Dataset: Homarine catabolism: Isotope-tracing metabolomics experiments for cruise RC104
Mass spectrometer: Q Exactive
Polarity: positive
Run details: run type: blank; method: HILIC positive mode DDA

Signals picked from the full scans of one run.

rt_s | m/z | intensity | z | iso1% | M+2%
496 | 175.0713 | 5.2e3 | - | - | -
498 | 235.0802 | 1.7e4 | - | - | -
498 | 251.2228 | 6.8e3 | - | - | -
498 | 198.0171 | 6.4e3 | - | - | -
498 | 96.0642 | 5.5e3 | - | - | -
498 | 313.9532 | 5.4e3 | - | - | -
498 | 304.2843 | 5.2e3 | - | - | -
499 | 189.1597 | 2.6e4 | - | - | -
499 | 141.0658 | 2.3e4 | - | - | -
499 | 145.9854 | 1.4e4 | - | - | -
499 | 184.0029 | 7.3e3 | - | - | -
499 | 322.9097 | 5.7e3 | - | - | -
499 | 126.0663 | 5.2e3 | - | - | -
501 | 147.9836 | 8.3e3 | - | - | -
501 | 212.2120 | 6.1e3 | - | - | -
501 | 183.9651 | 5.4e3 | - | - | -
502 | 123.0554 | 1.1e4 | - | - | -
503 | 201.2073 | 7.7e3 | - | - | -
503 | 335.0281 | 6.8e3 | - | - | -
503 | 89.0796 | 6.1e3 | - | - | -
503 | 89.0351 | 5.6e3 | - | - | -
505 | 211.1076 | 1.9e4 | - | - | -
505 | 256.0588 | 1.9e4 | - | - | -
505 | 225.0293 | 1.3e4 | - | - | -
505 | 223.0364 | 1.1e4 | - | - | -
505 | 140.9590 | 7.6e3 | - | - | -
505 | 92.0711 | 6.3e3 | - | - | -
505 | 166.0862 | 5.9e3 | - | - | -
506 | 191.1107 | 1.9e4 | - | - | -
506 | 140.1262 | 5.6e3 | - | - | -
508 | 356.1912 | 1.4e4 | - | - | -
508 | 252.0251 | 6.3e3 | - | - | -
508 | 445.1645 | 4.8e3 | - | - | -
508 | 82.8655 | 4.8e3 | - | - | -
509 | 196.0803 | 8.5e3 | - | - | -
509 | 127.0503 | 6.4e3 | - | - | -
511 | 199.1050 | 2.1e4 | - | - | -
511 | 347.1446 | 1.2e4 | - | - | -
511 | 178.9029 | 6.7e3 | - | - | -
512 | 166.0498 | 1.8e4 | - | - | -
512 | 248.9405 | 1.2e4 | - | - | -
512 | 340.0410 | 5.7e3 | - | - | -
512 | 207.9141 | 5.6e3 | - | - | -
512 | 295.1483 | 5.5e3 | - | - | -
512 | 191.1025 | 5.5e3 | - | - | -
512 | 154.0586 | 5.4e3 | - | - | -
512 | 231.9290 | 5.3e3 | - | - | -
514 | 185.0920 | 3.6e4 | - | - | -
514 | 78.9563 | 3.3e4 | - | - | -
514 | 184.8889 | 2.0e4 | - | - | -
514 | 296.9179 | 7.3e3 | - | - | -
514 | 182.9689 | 6.6e3 | - | - | -
514 | 170.1175 | 5.4e3 | - | - | -
514 | 169.0971 | 5.1e3 | - | - | -
515 | 224.8813 | 7.6e3 | - | - | -
515 | 274.0567 | 6.3e3 | - | - | -
515 | 313.8782 | 5.8e3 | - | - | -
515 | 155.1178 | 5.5e3 | - | - | -
517 | 156.9906 | 3.6e4 | - | - | -
517 | 106.9719 | 1.9e4 | - | - | -
517 | 166.9749 | 1.1e4 | - | - | -
517 | 400.8871 | 1.1e4 | - | - | -
517 | 291.0684 | 9.9e3 | - | - | -
517 | 274.9359 | 8.9e3 | - | - | -
517 | 356.0060 | 7.1e3 | - | - | -
517 | 284.8670 | 7.0e3 | - | - | -
517 | 176.0917 | 6.9e3 | - | - | -
517 | 105.0680 | 5.5e3 | - | - | -
517 | 132.0768 | 5.3e3 | - | - | -
517 | 126.1027 | 4.9e3 | - | - | -
518 | 196.0829 | 1.6e4 | - | - | -
518 | 184.9199 | 1.5e4 | - | - | -
518 | 213.0945 | 1.1e4 | - | - | -
518 | 146.9255 | 8.7e3 | - | - | -
518 | 141.9545 | 8.4e3 | - | - | -
518 | 213.0921 | 8.2e3 | - | - | -
518 | 163.0327 | 8.2e3 | - | - | -
518 | 202.9180 | 8.2e3 | - | - | -
518 | 106.0752 | 6.9e3 | - | - | -
518 | 171.9593 | 5.4e3 | - | - | -
518 | 162.0760 | 5.1e3 | - | - | -
519 | 212.0327 | 1.9e4 | - | - | -
519 | 140.0212 | 1.7e4 | - | - | -
519 | 296.0512 | 1.1e4 | - | - | -
519 | 207.0590 | 6.9e3 | - | - | -
519 | 139.9878 | 6.8e3 | - | - | -
519 | 298.9084 | 5.7e3 | - | - | -
519 | 319.8951 | 5.0e3 | - | - | -
519 | 358.2333 | 4.8e3 | - | - | -
521 | 274.9101 | 7.9e3 | - | - | -
521 | 271.2490 | 7.6e3 | - | - | -
522 | 168.9459 | 3.8e4 | - | - | -
522 | 234.9176 | 2.5e4 | - | - | -
522 | 158.9860 | 1.6e4 | - | - | -
522 | 160.9013 | 1.5e4 | - | - | -
522 | 231.1450 | 9.3e3 | - | - | -
522 | 149.0134 | 8.9e3 | - | - | -
522 | 143.0395 | 8.7e3 | - | - | -
522 | 206.0249 | 6.2e3 | - | - | -
522 | 233.0120 | 5.6e3 | - | - | -
522 | 89.0602 | 5.5e3 | - | - | -
524 | 122.0064 | 2.3e4 | - | - | -
524 | 268.8931 | 1.8e4 | - | - | -
524 | 128.0707 | 1.4e4 | - | - | -
524 | 250.8915 | 1.1e4 | - | - | -
524 | 117.1388 | 8.9e3 | - | - | -
524 | 232.9629 | 4.7e3 | - | - | -
525 | 186.9440 | 2.8e4 | - | - | -
525 | 188.0269 | 1.5e4 | - | - | -
525 | 247.9065 | 1.2e4 | - | - | -
525 | 290.0343 | 1.1e4 | - | - | -
525 | 226.9364 | 7.6e3 | - | - | -
525 | 197.0083 | 6.4e3 | - | - | -
525 | 287.9740 | 6.1e3 | - | - | -
525 | 161.9988 | 6.0e3 | - | - | -
525 | 174.1124 | 5.5e3 | - | - | -
527 | 162.9290 | 3.3e4 | - | - | -
527 | 120.9724 | 2.1e4 | - | - | -
527 | 189.2073 | 1.5e4 | - | - | -
527 | 136.9498 | 1.3e4 | - | - | -
527 | 218.8953 | 1.2e4 | - | - | -
527 | 168.0655 | 6.5e3 | - | - | -
527 | 230.0844 | 5.6e3 | - | - | -
528 | 96.9577 | 1.6e4 | - | - | -
528 | 162.9844 | 1.2e4 | - | - | -
528 | 224.0705 | 8.9e3 | - | - | -
528 | 471.3539 | 8.2e3 | - | - | -
528 | 275.0907 | 7.0e3 | - | - | -
528 | 140.0818 | 5.9e3 | - | - | -
529 | 190.0124 | 8.8e3 | - | - | -
529 | 181.0477 | 4.9e3 | - | - | -
531 | 148.0967 | 3.5e4 | - | - | -
531 | 158.1651 | 2.9e4 | - | - | -
531 | 201.1961 | 1.4e4 | - | - | -
531 | 148.0392 | 9.8e3 | - | - | -
531 | 83.0749 | 5.0e3 | - | - | -
533 | 267.8689 | 7.4e3 | - | - | -
533 | 164.8898 | 7.2e3 | - | - | -
533 | 102.0666 | 5.0e3 | - | - | -
533 | 251.2228 | 4.9e3 | - | - | -
534 | 337.9828 | 1.1e4 | - | - | -
534 | 265.8710 | 9.3e3 | - | - | -
534 | 133.0972 | 8.5e3 | - | - | -
534 | 199.8994 | 8.2e3 | - | - | -
534 | 153.0537 | 7.9e3 | - | - | -
534 | 240.9258 | 7.0e3 | - | - | -
534 | 79.9903 | 5.4e3 | - | - | -
534 | 258.1563 | 5.3e3 | - | - | -
534 | 135.0301 | 5.0e3 | - | - | -
535 | 148.0967 | 3.2e4 | - | - | -
535 | 142.8692 | 2.5e4 | - | - | -
535 | 236.1491 | 1.7e4 | - | - | -
535 | 335.9849 | 1.2e4 | - | - | -
535 | 183.0764 | 5.6e3 | - | - | -
535 | 303.8052 | 5.0e3 | - | - | -
535 | 257.2334 | 4.8e3 | - | - | -
535 | 132.0557 | 4.8e3 | - | - | -
537 | 141.1385 | 2.6e4 | - | - | -
537 | 140.8712 | 2.5e4 | - | - | -
537 | 353.7871 | 1.2e4 | - | - | -
537 | 378.8609 | 9.3e3 | - | - | -
537 | 168.0688 | 8.6e3 | - | - | -
537 | 330.7113 | 8.3e3 | - | - | -
537 | 201.8973 | 7.1e3 | - | - | -
537 | 332.7093 | 6.0e3 | - | - | -
537 | 176.0917 | 5.8e3 | - | - | -
537 | 208.1332 | 5.3e3 | - | - | -
537 | 327.9152 | 5.2e3 | - | - | -
537 | 239.1421 | 5.1e3 | - | - | -
538 | 355.7850 | 1.0e4 | - | - | -
538 | 401.9368 | 7.8e3 | - | - | -
538 | 245.1494 | 5.4e3 | - | - | -
538 | 274.9550 | 5.2e3 | - | - | -
539 | 126.0526 | 1.5e4 | - | - | -
539 | 464.3005 | 1.2e4 | - | - | -
539 | 186.1964 | 1.2e4 | - | - | -
539 | 153.0506 | 8.7e3 | - | - | -
539 | 399.9388 | 8.1e3 | - | - | -
539 | 163.9472 | 7.2e3 | - | - | -
539 | 708.5108 | 6.0e3 | - | - | -
539 | 172.1094 | 5.3e3 | - | - | -
539 | 98.0798 | 4.9e3 | - | - | -
539 | 125.0823 | 4.8e3 | - | - | -
541 | 436.2691 | 1.5e4 | - | - | -
541 | 396.3946 | 1.4e4 | - | - | -
541 | 352.2592 | 1.2e4 | - | - | -
541 | 195.1228 | 1.0e4 | - | - | -
541 | 273.1265 | 8.9e3 | - | - | -
541 | 214.1800 | 6.3e3 | - | - | -
541 | 187.1077 | 6.0e3 | - | - | -
541 | 228.2069 | 5.1e3 | - | - | -
541 | 400.2437 | 5.0e3 | - | - | -
542 | 312.2294 | 8.9e3 | - | - | -
542 | 189.1233 | 6.4e3 | - | - | -
542 | 110.0603 | 5.1e3 | - | - | -
542 | 90.0555 | 4.8e3 | - | - | -
544 | 160.0968 | 1.8e4 | - | - | -
544 | 638.7304 | 1.1e4 | - | - | -
544 | 237.1960 | 7.1e3 | - | - | -
544 | 172.0524 | 6.9e3 | - | - | -
544 | 539.7797 | 6.6e3 | - | - | -
544 | 613.6559 | 5.7e3 | - | - | -
544 | 510.7890 | 5.6e3 | - | - | -
545 | 312.8876 | 2.3e4 | - | - | -
545 | 610.6991 | 1.7e4 | - | - | -
545 | 633.7750 | 1.3e4 | - | - | -
545 | 631.7770 | 9.7e3 | - | - | -
545 | 112.0998 | 9.0e3 | - | - | -
545 | 314.8855 | 8.4e3 | - | - | -
545 | 96.0641 | 6.7e3 | - | - | -
545 | 661.8059 | 5.6e3 | - | - | -
545 | 515.7445 | 5.2e3 | - | - | -
545 | 268.1541 | 4.8e3 | - | - | -
547 | 605.7436 | 2.5e4 | - | - | -
547 | 116.9847 | 2.2e4 | - | - | -
547 | 612.6972 | 1.2e4 | - | - | -
547 | 508.7912 | 1.1e4 | - | - | -
547 | 513.7465 | 9.3e3 | - | - | -
547 | 601.7476 | 8.9e3 | - | - | -
547 | 609.7391 | 7.0e3 | - | - | -
547 | 304.2844 | 5.4e3 | - | - | -
548 | 310.8897 | 2.6e4 | - | - | -
548 | 114.9868 | 2.4e4 | - | - | -
548 | 607.7416 | 2.1e4 | - | - | -
548 | 603.7458 | 2.0e4 | - | - | -
548 | 317.8430 | 1.9e4 | - | - | -
548 | 315.8451 | 1.8e4 | - | - | -
548 | 608.7011 | 1.1e4 | - | - | -
548 | 308.8917 | 1.0e4 | - | - | -
548 | 635.7730 | 9.6e3 | - | - | -
548 | 506.7930 | 9.5e3 | - | - | -
548 | 322.7984 | 8.6e3 | - | - | -
548 | 636.7322 | 7.7e3 | - | - | -
548 | 397.7565 | 6.8e3 | - | - | -
548 | 606.7029 | 5.3e3 | - | - | -
548 | 659.8082 | 5.0e3 | - | - | -
548 | 399.7545 | 4.8e3 | - | - | -
550 | 640.7281 | 7.5e3 | - | - | -
551 | 169.1699 | 1.1e4 | - | - | -
551 | 534.8244 | 5.7e3 | - | - | -
553 | 358.2697 | 1.1e4 | - | - | -
553 | 301.8818 | 1.0e4 | - | - | -
553 | 536.8224 | 5.6e3 | - | - | -
553 | 217.1585 | 5.2e3 | - | - | -
554 | 340.9190 | 9.3e3 | - | - | -
554 | 345.8743 | 8.6e3 | - | - | -
554 | 617.6521 | 6.2e3 | - | - | -
554 | 319.8410 | 5.9e3 | - | - | -
555 | 338.9210 | 1.0e4 | - | - | -
555 | 511.7486 | 9.9e3 | - | - | -
555 | 416.2639 | 8.7e3 | - | - | -
555 | 442.1915 | 8.5e3 | - | - | -
555 | 259.9915 | 8.3e3 | - | - | -
555 | 212.2120 | 7.9e3 | - | - | -
555 | 313.8471 | 6.9e3 | - | - | -
555 | 150.0266 | 6.7e3 | - | - | -
555 | 428.2752 | 6.3e3 | - | - | -
555 | 350.8297 | 6.3e3 | - | - | -
555 | 140.0472 | 5.3e3 | - | - | -
555 | 126.0914 | 4.7e3 | - | - | -
557 | 140.0375 | 6.8e3 | - | - | -
557 | 261.9895 | 6.0e3 | - | - | -
557 | 211.1692 | 5.4e3 | - | - | -
558 | 184.0443 | 2.8e4 | - | - | -
558 | 414.1966 | 1.0e4 | - | - | -
558 | 222.1123 | 9.6e3 | - | - | -
558 | 320.8004 | 9.5e3 | - | - | -
558 | 343.8763 | 9.1e3 | - | - | -
558 | 183.0764 | 7.4e3 | - | - | -
560 | 121.0398 | 3.4e4 | - | - | -
560 | 226.1073 | 1.5e4 | - | - | -
560 | 309.8718 | 6.6e3 | - | - | -
560 | 285.9042 | 5.8e3 | - | - | -
560 | 187.1076 | 4.9e3 | - | - | -
560 | 151.0865 | 4.8e3 | - | - | -
561 | 186.0423 | 2.5e4 | - | - | -
561 | 298.1493 | 6.8e3 | - | - | -
561 | 332.7091 | 5.7e3 | - | - | -
563 | 297.8859 | 1.1e4 | - | - | -
564 | 421.0167 | 1.0e4 | - | - | -
564 | 119.9421 | 5.3e3 | - | - | -
564 | 331.8538 | 5.3e3 | - | - | -
564 | 121.9400 | 5.2e3 | - | - | -
564 | 371.9076 | 4.9e3 | - | - | -
565 | 200.9334 | 1.1e4 | - | - | -
565 | 259.1691 | 6.6e3 | - | - | -
565 | 476.7251 | 5.9e3 | - | - | -
565 | 128.1071 | 5.5e3 | - | - | -
565 | 643.6854 | 5.4e3 | - | - | -
565 | 242.9238 | 5.3e3 | - | - | -
565 | 147.9836 | 5.1e3 | - | - | -
567 | 425.0127 | 3.0e4 | - | - | -
567 | 201.0869 | 2.6e4 | - | - | -
567 | 299.8839 | 1.8e4 | - | - | -
567 | 283.9063 | 1.2e4 | - | - | -
567 | 184.9559 | 5.7e3 | - | - | -
567 | 164.9813 | 5.4e3 | - | - | -
568 | 124.0411 | 2.6e4 | - | - | -
568 | 289.1755 | 1.7e4 | - | - | -
568 | 202.9314 | 1.0e4 | - | - | -
568 | 302.8413 | 9.3e3 | - | - | -
568 | 615.6543 | 7.7e3 | - | - | -
568 | 240.9258 | 6.4e3 | - | - | -
568 | 348.8317 | 6.2e3 | - | - | -
568 | 330.7112 | 6.0e3 | - | - | -
568 | 156.1018 | 5.6e3 | - | - | -
568 | 319.8409 | 5.0e3 | - | - | -
570 | 304.8393 | 1.8e4 | - | - | -
570 | 116.0021 | 1.5e4 | - | - | -
570 | 163.9471 | 7.6e3 | - | - | -
570 | 152.0566 | 5.8e3 | - | - | -
571 | 227.9802 | 2.7e4 | - | - | -
571 | 225.9823 | 2.4e4 | - | - | -
571 | 427.0107 | 1.2e4 | - | - | -
571 | 521.3581 | 8.6e3 | - | - | -
571 | 157.0971 | 7.6e3 | - | - | -
571 | 674.9802 | 6.5e3 | - | - | -
571 | 76.0763 | 5.8e3 | - | - | -
571 | 199.8993 | 5.4e3 | - | - | -
571 | 278.2022 | 4.8e3 | - | - | -
573 | 243.9579 | 3.1e4 | - | - | -
573 | 244.1178 | 2.1e4 | - | - | -
573 | 128.9536 | 2.0e4 | - | - | -
573 | 175.1440 | 9.7e3 | - | - | -
573 | 197.1284 | 7.5e3 | - | - | -
573 | 122.0064 | 6.8e3 | - | - | -
573 | 247.1651 | 6.8e3 | - | - | -
573 | 155.1178 | 6.7e3 | - | - | -
573 | 549.9965 | 6.6e3 | - | - | -
573 | 99.0920 | 6.1e3 | - | - | -
573 | 367.7188 | 5.6e3 | - | - | -
573 | 186.9538 | 5.4e3 | - | - | -
574 | 423.0147 | 3.2e4 | - | - | -
574 | 241.9598 | 3.1e4 | - | - | -
574 | 165.0676 | 2.6e4 | - | - | -
574 | 130.1339 | 8.7e3 | - | - | -
574 | 365.7206 | 5.2e3 | - | - | -
576 | 288.8617 | 1.0e4 | - | - | -
576 | 306.8372 | 9.1e3 | - | - | -
576 | 140.0817 | 7.0e3 | - | - | -
576 | 290.8595 | 6.3e3 | - | - | -
576 | 117.0678 | 6.0e3 | - | - | -
576 | 286.8638 | 5.4e3 | - | - | -
576 | 210.1964 | 5.2e3 | - | - | -
577 | 143.0107 | 1.1e4 | - | - | -
577 | 182.1652 | 5.2e3 | - | - | -
577 | 248.9904 | 5.2e3 | - | - | -
579 | 124.0413 | 3.0e4 | - | - | -
579 | 183.1604 | 2.4e4 | - | - | -
579 | 376.8629 | 8.4e3 | - | - | -
579 | 82.0143 | 7.5e3 | - | - | -
579 | 251.8791 | 5.9e3 | - | - | -
579 | 159.1127 | 5.2e3 | - | - | -
579 | 539.7796 | 4.8e3 | - | - | -
580 | 167.9218 | 3.6e4 | - | - | -
580 | 379.0650 | 9.2e3 | - | - | -
580 | 228.8033 | 8.0e3 | - | - | -
580 | 158.0964 | 6.2e3 | - | - | -
580 | 152.0705 | 6.2e3 | - | - | -
580 | 258.1561 | 6.0e3 | - | - | -
580 | 208.1331 | 6.0e3 | - | - | -
580 | 245.1494 | 5.2e3 | - | - | -
580 | 298.0308 | 5.0e3 | - | - | -
581 | 187.1440 | 1.6e4 | - | - | -
581 | 133.0634 | 1.1e4 | - | - | -
581 | 358.2009 | 7.0e3 | - | - | -
581 | 190.9977 | 6.2e3 | - | - | -
581 | 281.9084 | 5.8e3 | - | - | -
581 | 708.5107 | 5.8e3 | - | - | -
581 | 311.8697 | 4.8e3 | - | - | -
583 | 143.0675 | 2.9e4 | - | - | -
584 | 153.0900 | 2.0e4 | - | - | -
584 | 144.1018 | 1.5e4 | - | - | -
584 | 91.1235 | 7.7e3 | - | - | -
586 | 80.9484 | 2.9e4 | - | - | -
586 | 127.0503 | 1.6e4 | - | - | -
586 | 68.0502 | 1.0e4 | - | - | -
586 | 155.0871 | 6.3e3 | - | - | -
586 | 196.0803 | 5.6e3 | - | - | -
586 | 234.1335 | 4.7e3 | - | - | -
587 | 124.0415 | 2.5e4 | - | - | -
587 | 117.1137 | 1.6e4 | - | - | -
587 | 260.8897 | 8.0e3 | - | - | -
587 | 258.8919 | 7.6e3 | - | - | -
587 | 171.0763 | 7.3e3 | - | - | -
587 | 315.3004 | 7.1e3 | - | - | -
588 | 270.1480 | 1.5e4 | - | - | -
588 | 149.1284 | 1.3e4 | - | - | -
588 | 133.0633 | 1.0e4 | - | - | -
588 | 846.9130 | 8.3e3 | - | - | -
588 | 253.9365 | 6.9e3 | - | - | -
588 | 140.9971 | 5.5e3 | - | - | -
590 | 127.0997 | 9.3e3 | - | - | -
590 | 255.9343 | 7.0e3 | - | - | -
590 | 805.9209 | 6.7e3 | - | - | -
590 | 844.9151 | 5.4e3 | - | - | -
590 | 848.9101 | 5.4e3 | - | - | -
590 | 213.1233 | 5.0e3 | - | - | -
590 | 110.0603 | 5.0e3 | - | - | -
590 | 93.0344 | 4.9e3 | - | - | -
